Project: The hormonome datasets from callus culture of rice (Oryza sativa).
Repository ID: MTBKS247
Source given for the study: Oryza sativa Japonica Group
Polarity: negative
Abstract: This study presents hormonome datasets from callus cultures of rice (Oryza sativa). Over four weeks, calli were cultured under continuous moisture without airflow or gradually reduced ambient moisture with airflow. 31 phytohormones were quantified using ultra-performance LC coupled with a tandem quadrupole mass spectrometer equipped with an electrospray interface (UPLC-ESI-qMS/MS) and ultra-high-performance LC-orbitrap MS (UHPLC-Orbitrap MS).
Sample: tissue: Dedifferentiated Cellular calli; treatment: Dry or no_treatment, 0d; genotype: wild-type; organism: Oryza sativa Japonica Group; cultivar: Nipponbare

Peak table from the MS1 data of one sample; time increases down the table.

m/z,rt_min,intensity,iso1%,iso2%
263.112,11.56,1.3e5,-,-
263.077,11.60,6.9e4,-,-
263.092,11.68,1.7e4,-,-
263.069,11.68,2.2e3,-,-
269.159,11.69,3.7e3,-,-
263.125,11.70,4.0e3,-,-
263.058,11.71,3.6e3,-,-
269.123,11.71,8.6e3,-,-
269.049,11.71,1.8e3,-,-
269.115,11.75,9.1e3,-,-
262.993,11.77,1.4e3,-,-
263.150,11.83,2.9e5,-,-
269.059,11.85,2.1e3,-,-
269.067,11.86,2.9e3,-,-
262.993,11.86,1.4e3,-,-
263.105,11.87,7.8e3,-,-
263.130,11.87,2.3e3,-,-
263.035,11.90,1.4e3,-,-
263.041,11.91,1.8e3,-,-
262.993,11.94,1.7e3,-,-
263.070,11.94,1.3e3,-,-
263.140,11.96,1.3e3,-,-
269.155,11.98,1.4e3,-,-
263.124,11.98,4.3e3,-,-
263.056,11.99,2.8e3,-,-
262.993,12.00,1.7e3,-,-
269.140,12.02,3.3e5,-,-
269.151,12.05,6.8e3,-,-
269.159,12.05,2.3e3,-,-
263.069,12.05,2.1e3,-,-
269.067,12.08,9.5e3,-,-
269.167,12.08,6.4e3,-,-
263.042,12.11,1.1e3,-,-
269.115,12.13,3.3e3,-,-
269.094,12.14,4.2e3,-,-
269.079,12.14,1.5e3,-,-
263.129,12.15,7.0e4,-,-
269.006,12.17,1.1e3,-,-
269.088,12.18,5.8e3,-,-
263.092,12.18,2.5e4,-,-
263.140,12.18,1.5e4,-,-
269.103,12.20,2.1e5,-,-
262.976,12.22,2.0e3,-,-
263.041,12.23,1.4e3,-,-
263.069,12.24,1.4e3,-,-
269.151,12.26,2.0e3,-,-
269.176,12.27,1.5e4,-,-
269.006,12.32,1.3e3,-,-
263.150,12.32,9.4e6,-,-
269.093,12.41,3.5e4,-,-
269.159,12.43,2.3e5,-,-
269.045,12.45,3.2e3,-,-
269.060,12.45,3.0e3,-,-
269.249,12.45,1.8e3,-,-
263.104,12.46,5.8e3,-,-
263.140,12.48,2.8e3,-,-
269.151,12.49,2.5e4,-,-
262.976,12.49,2.3e3,-,-
269.006,12.55,1.2e3,-,-
263.041,12.58,1.2e3,-,-
269.088,12.60,1.2e4,-,-
263.093,12.61,9.4e4,-,-
269.069,12.63,2.4e3,-,-
269.249,12.65,1.7e3,-,-
268.999,12.66,8.8e2,-,-
263.069,12.68,1.2e4,-,-
269.117,12.70,3.9e3,-,-
269.060,12.70,2.2e3,-,-
263.115,12.70,7.1e3,-,-
263.056,12.73,3.1e3,-,-
263.105,12.74,4.0e3,-,-
269.005,12.75,1.6e3,-,-
262.993,12.77,2.3e3,-,-
262.976,12.77,1.6e3,-,-
269.151,12.78,3.4e4,-,-
263.150,12.80,1.6e5,-,-
263.041,12.84,1.4e3,-,-
269.115,12.86,1.5e3,-,-
269.068,12.88,1.6e3,-,-
263.129,12.88,4.0e4,-,-
269.176,12.91,8.9e4,-,-
263.177,12.92,2.5e3,-,-
269.060,12.94,1.7e4,-,-
263.077,12.95,3.9e5,-,-
263.150,12.99,1.3e5,-,-
269.155,13.00,1.1e3,-,-
269.140,13.02,3.3e5,-,-
263.139,13.04,1.5e3,-,-
263.105,13.04,9.1e3,-,-
269.103,13.05,5.1e4,-,-
263.177,13.06,2.3e3,-,-
269.166,13.08,8.1e5,-,-
263.085,13.09,5.2e4,-,-
269.176,13.12,1.2e5,-,-
263.129,13.13,9.8e4,-,-
269.249,13.15,1.2e3,-,-
263.150,13.15,4.8e4,-,-
269.005,13.17,1.2e3,-,-
269.151,13.18,4.6e3,-,-
269.025,13.18,1.7e3,-,-
263.165,13.18,9.0e2,-,-
269.140,13.20,5.6e5,-,-
263.025,13.21,3.5e3,-,-
263.069,13.22,1.7e3,-,-
263.106,13.23,1.2e4,-,-
263.092,13.24,1.9e4,-,-
269.115,13.26,2.2e3,-,-
262.993,13.29,1.4e3,-,-
269.249,13.29,1.7e3,-,-
268.999,13.30,5.7e4,-,-
263.041,13.31,1.5e3,-,-
262.976,13.32,1.4e3,-,-
269.115,13.34,2.8e3,-,-
263.140,13.35,3.5e3,-,-
263.085,13.35,1.1e3,-,-
269.123,13.36,1.6e4,-,-
269.166,13.36,2.2e3,-,-
269.176,13.38,8.1e4,-,-
263.069,13.41,3.9e3,-,-
269.103,13.43,5.5e4,-,-
263.085,13.43,3.1e3,-,-
269.167,13.46,1.5e3,-,-
269.115,13.47,1.4e3,-,-
263.056,13.51,2.9e3,-,-
268.999,13.54,2.2e4,-,-
263.041,13.55,1.4e3,-,-
269.081,13.55,3.4e3,-,-
269.151,13.56,4.1e3,-,-
263.114,13.58,1.1e4,-,-
262.993,13.60,1.9e3,-,-
269.006,13.60,1.4e3,-,-
269.159,13.62,4.1e3,-,-
263.041,13.63,1.3e3,-,-
269.176,13.66,7.2e4,-,-
263.129,13.68,8.8e3,-,-
263.069,13.69,4.3e3,-,-
269.006,13.69,1.1e3,-,-
269.123,13.72,8.6e3,-,-
263.060,13.72,5.4e3,-,-
262.988,13.73,1.2e4,-,-
269.103,13.77,3.6e5,-,-
263.096,13.78,4.3e4,-,-
263.140,13.81,3.5e3,-,-
262.993,13.81,1.3e3,-,-
263.049,13.83,1.0e3,-,-
269.176,13.88,5.8e4,-,-
269.115,13.91,1.5e3,-,-
269.035,13.92,1.9e3,-,-
263.076,13.92,3.4e4,-,-
263.085,13.92,4.7e3,-,-
269.249,13.93,1.6e3,-,-
269.123,13.94,6.7e3,-,-
263.056,13.95,2.4e3,-,-
269.115,13.98,2.3e3,-,-
263.096,13.98,4.2e4,-,-
269.059,14.00,2.5e3,-,-
269.249,14.02,1.5e3,-,-
263.069,14.04,1.3e3,-,-
263.056,14.04,9.7e2,-,-
268.999,14.10,8.6e3,-,-
263.150,14.10,2.4e5,-,-
269.249,14.11,1.0e3,-,-
269.151,14.12,4.9e3,-,-
263.087,14.14,6.3e3,-,-
269.067,14.19,1.4e3,-,-
268.980,14.20,1.1e3,-,-
263.140,14.21,1.3e3,-,-
263.056,14.24,1.6e3,-,-
269.103,14.25,2.0e5,-,-
269.176,14.29,3.6e5,-,-
263.177,14.32,3.2e3,-,-
269.068,14.34,1.7e3,-,-
263.092,14.34,1.3e4,-,-
269.017,14.38,2.8e3,-,-
263.129,14.39,9.7e3,-,-
269.151,14.41,2.0e3,-,-
263.140,14.43,4.9e3,-,-
269.005,14.45,1.5e3,-,-
269.124,14.45,1.4e3,-,-
263.006,14.45,2.3e4,-,-
269.025,14.47,1.2e3,-,-
263.105,14.48,3.6e3,-,-
269.249,14.49,1.9e3,-,-
209.071,14.53,4.9e3,-,-
208.940,14.53,1.8e3,-,-
209.050,14.53,1.4e3,-,-
209.155,14.56,1.8e3,-,-
209.101,14.56,1.3e3,-,-
209.056,14.58,1.4e3,-,-
208.985,14.59,1.5e3,-,-
214.117,14.62,2.1e6,-,-
209.093,14.65,2.2e4,-,-
214.133,14.66,2.7e4,-,-
208.940,14.67,1.3e3,-,-
214.145,14.70,9.6e6,-,-
208.985,14.72,1.9e3,-,-
209.014,14.72,9.0e2,-,-
209.129,14.73,8.7e2,-,-
214.130,14.73,1.2e4,-,-
209.050,14.75,8.8e2,-,-
209.067,14.77,9.9e3,-,-
214.109,14.79,6.2e4,-,-
209.057,14.82,1.7e3,-,-
214.063,14.85,2.2e3,-,-
209.155,14.86,2.6e3,-,-
209.013,14.88,1.2e3,-,-
209.101,14.90,6.1e3,-,-
214.080,14.90,1.1e3,-,-
214.072,14.92,9.9e2,-,-
209.050,14.93,1.1e3,-,-
214.039,14.98,1.7e3,-,-
209.013,15.02,1.1e3,-,-
214.003,15.03,2.2e3,-,-
209.014,15.07,8.9e2,-,-
209.082,15.11,2.6e4,-,-
209.155,15.14,1.0e3,-,-
209.102,15.15,2.3e3,-,-
209.020,15.16,6.9e2,-,-
214.117,15.16,7.3e5,-,-
214.150,15.19,1.3e5,-,-
214.138,15.22,3.0e3,-,-
209.155,15.24,1.6e3,-,-
209.093,15.28,4.4e4,-,-
214.145,15.34,9.7e4,-,-
209.101,15.38,1.2e3,-,-
209.050,15.39,1.0e3,-,-
214.063,15.42,2.4e3,-,-
214.091,15.44,3.2e3,-,-
209.101,15.45,7.2e2,-,-
214.150,15.45,6.2e3,-,-
209.057,15.46,1.9e3,-,-
209.155,15.49,1.8e3,-,-
209.014,15.50,1.5e3,-,-
214.080,15.52,9.7e2,-,-
214.072,15.53,9.9e2,-,-
209.050,15.54,1.6e3,-,-
214.063,15.55,1.9e3,-,-
209.058,15.59,1.6e3,-,-
214.081,15.60,9.7e2,-,-
214.150,15.61,2.3e3,-,-
209.050,15.62,1.2e3,-,-
209.058,15.64,1.8e3,-,-
209.014,15.64,1.0e3,-,-
214.153,15.67,1.9e3,-,-
208.985,15.69,1.8e3,-,-
214.072,15.70,1.3e3,-,-
209.014,15.74,1.2e3,-,-
214.117,15.74,1.6e4,-,-
209.013,15.81,1.3e3,-,-
209.050,15.88,1.4e3,-,-
209.101,15.93,9.5e3,-,-
209.013,15.93,1.2e3,-,-
209.155,15.94,1.2e3,-,-
208.984,15.97,1.9e3,-,-
214.182,16.01,1.0e3,-,-
209.119,16.02,3.2e4,-,-
209.005,16.02,6.0e3,-,-
214.109,16.02,4.1e3,-,-
214.036,16.02,1.4e3,-,-
209.057,16.09,1.6e3,-,-
214.036,16.09,9.5e2,-,-
214.072,16.10,1.1e3,-,-
209.072,16.11,4.5e3,-,-
209.082,16.14,3.4e5,-,-
209.050,16.21,9.8e2,-,-
214.081,16.23,1.1e3,-,-
214.153,16.25,3.1e3,-,-
208.985,16.25,1.7e3,-,-
214.072,16.25,9.0e2,-,-
209.009,16.26,3.8e3,-,-
209.057,16.29,1.4e3,-,-
209.050,16.31,1.5e3,-,-
209.013,16.33,1.1e3,-,-
214.003,16.40,2.3e3,-,-
209.014,16.40,9.9e2,-,-
209.021,16.41,9.0e2,-,-
214.080,16.43,9.7e2,-,-
209.155,16.43,2.2e3,-,-
214.072,16.44,1.2e3,-,-
214.145,16.48,2.9e5,-,-
209.021,16.48,1.0e3,-,-
214.153,16.52,3.2e3,-,-
208.985,16.54,2.2e3,-,-
214.153,16.55,3.1e3,-,-
209.050,16.57,1.9e3,-,-
214.117,16.61,1.1e4,-,-
209.014,16.61,1.2e3,-,-
209.050,16.64,1.6e3,-,-
209.057,16.69,1.9e3,-,-
208.940,16.70,2.9e3,-,-
209.013,16.70,1.6e3,-,-
214.153,16.72,5.0e3,-,-
209.050,16.73,1.1e3,-,-
209.045,16.74,5.5e3,-,-
214.124,16.74,3.0e3,-,-
209.021,16.76,1.0e3,-,-
209.050,16.78,1.0e3,-,-
214.081,16.86,8.8e2,-,-
209.050,16.87,1.4e3,-,-
209.014,16.87,1.1e3,-,-
214.063,16.90,1.9e3,-,-
209.155,16.95,6.0e3,-,-
214.036,16.95,7.7e2,-,-
209.057,16.99,1.8e3,-,-
209.050,16.99,1.1e3,-,-
331.157,17.02,5.4e3,-,-
333.167,17.03,2.7e4,-,-
333.229,17.04,7.1e3,-,-
333.183,17.04,6.8e3,-,-
331.119,17.05,1.2e4,-,-
333.022,17.05,2.0e3,-,-
331.072,17.06,5.6e3,-,-
331.192,17.07,5.8e3,-,-
331.168,17.09,4.6e3,-,-
333.255,17.11,2.0e3,-,-
331.204,17.12,9.0e3,-,-
333.156,17.14,8.2e3,-,-
331.240,17.15,1.4e5,-,-
333.208,17.15,2.3e3,-,-
333.099,17.22,1.6e3,-,-
331.168,17.24,4.4e3,-,-
333.219,17.26,2.4e3,-,-
331.249,17.27,5.5e5,-,-
333.255,17.28,1.6e4,-,-
333.147,17.28,8.6e3,-,-
331.107,17.31,3.2e3,-,-
331.205,17.38,6.5e3,-,-
333.192,17.39,1.0e6,-,-
331.000,17.41,1.7e4,-,-
331.223,17.43,3.2e4,-,-
333.100,17.45,1.5e3,-,-
333.219,17.47,6.4e3,-,-
333.031,17.48,6.1e3,-,-
333.022,17.48,2.0e3,-,-
333.245,17.49,8.6e4,-,-
331.240,17.50,1.2e7,-,-
333.192,17.57,1.0e6,-,-
331.193,17.60,5.1e3,-,-
333.148,17.60,4.7e3,-,-
333.023,17.61,2.2e3,-,-
333.099,17.62,2.7e3,-,-
331.062,17.63,8.1e3,-,-
333.077,17.64,1.2e4,-,-
333.245,17.69,4.8e4,-,-
331.240,17.70,6.8e6,-,-
331.000,17.70,1.8e4,-,-
331.168,17.74,6.7e3,-,-
331.204,17.74,5.3e3,-,-
333.022,17.77,1.8e3,-,-
331.152,17.78,1.6e4,-,-
333.229,17.79,4.1e3,-,-
333.208,17.82,2.3e3,-,-
331.260,17.85,2.4e4,-,-
331.223,17.85,1.8e4,-,-
331.256,17.87,1.6e4,-,-
331.141,17.89,1.0e4,-,-
333.192,17.91,4.6e4,-,-
331.177,17.92,1.2e5,-,-
331.121,17.97,4.4e3,-,-
333.023,17.98,2.6e3,-,-
331.054,17.98,3.6e3,-,-
331.249,18.02,1.3e5,-,-
333.168,18.02,2.0e6,-,-
331.105,18.05,1.6e3,-,-
331.213,18.14,1.3e5,-,-
333.022,18.14,2.1e3,-,-
333.219,18.15,3.2e3,-,-
333.101,18.16,3.0e3,-,-
333.184,18.16,2.8e3,-,-
331.193,18.16,1.8e3,-,-
333.120,18.17,4.4e3,-,-
333.255,18.19,2.6e4,-,-
331.249,18.20,1.1e6,-,-
333.207,18.21,2.7e4,-,-
333.137,18.22,8.5e3,-,-
331.106,18.23,1.8e3,-,-
333.192,18.26,2.1e5,-,-
331.177,18.26,9.6e4,-,-
330.984,18.32,1.3e3,-,-
333.157,18.32,6.4e3,-,-
331.105,18.32,1.4e3,-,-
333.111,18.36,2.1e3,-,-
331.203,18.37,3.9e4,-,-
331.156,18.38,1.5e4,-,-
331.240,18.39,7.2e4,-,-
333.229,18.40,5.1e3,-,-
331.132,18.42,1.8e3,-,-
333.077,18.44,1.7e3,-,-
333.220,18.44,1.5e3,-,-
331.168,18.44,2.8e3,-,-
333.182,18.46,2.2e3,-,-
331.105,18.47,1.9e3,-,-
322.130,18.55,6.7e3,-,-
322.151,18.57,1.6e3,-,-
328.222,18.58,1.0e6,-,-
328.186,18.62,2.6e4,-,-
328.177,18.67,8.9e3,-,-
328.121,18.69,3.0e3,-,-
328.167,18.72,2.3e3,-,-
328.241,18.75,6.6e3,-,-
